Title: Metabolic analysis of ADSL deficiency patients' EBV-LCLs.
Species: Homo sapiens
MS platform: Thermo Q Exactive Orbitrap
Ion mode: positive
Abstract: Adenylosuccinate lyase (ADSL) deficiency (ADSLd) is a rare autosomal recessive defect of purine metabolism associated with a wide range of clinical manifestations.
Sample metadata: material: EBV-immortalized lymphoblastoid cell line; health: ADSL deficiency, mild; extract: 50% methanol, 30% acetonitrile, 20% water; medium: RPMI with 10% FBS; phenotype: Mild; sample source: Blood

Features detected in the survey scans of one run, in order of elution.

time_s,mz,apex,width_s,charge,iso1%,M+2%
786,831.088,1.4e5,22,2,105,-
786,174.112,1.3e5,374,-,-,-
786,306.181,1.0e5,30,-,-,-
786,101.107,9.6e4,127,-,-,-
786,143.107,8.4e4,43,-,-,-
788,134.118,4.6e5,15,-,-,-
788,214.099,4.2e5,41,-,-,-
788,212.085,4.2e5,46,-,-,-
788,212.105,3.7e5,9,-,-,-
788,173.092,2.3e5,380,-,-,-
788,529.987,2.2e5,24,-,-,-
788,257.149,2.1e5,151,-,-,-
788,712.649,1.9e5,20,-,-,-
788,196.080,1.7e5,47,-,-,-
788,167.082,1.5e5,142,-,-,-
788,262.051,1.5e5,22,-,-,-
788,711.933,1.5e5,32,-,-,-
788,618.323,1.2e5,15,-,-,-
788,703.931,1.2e5,8,-,-,-
788,212.011,9.1e4,50,-,-,-
788,252.159,8.9e4,156,-,-,-
789,621.068,6.3e5,20,1,22,-
789,746.098,2.6e5,9,-,-,-
789,212.127,2.2e5,16,-,-,-
789,623.193,1.9e5,27,-,-,-
789,844.252,1.6e5,18,3,129,-
789,270.148,1.5e5,58,-,-,-
790,621.819,5.3e5,34,-,-,-
790,712.362,4.4e5,33,-,-,-
790,404.025,3.0e5,16,-,-,-
790,623.443,2.4e5,5,-,-,-
790,570.999,2.0e5,27,-,-,-
790,703.644,1.3e5,13,-,-,-
790,707.499,1.2e5,11,-,-,-
790,715.498,1.1e5,13,-,-,-
790,823.593,1.1e5,9,-,-,-
790,78.881,1.0e5,23,-,-,-
790,707.787,9.1e4,10,-,-,-
790,153.066,8.8e4,80,-,-,-
790,78.897,8.8e4,20,-,-,-
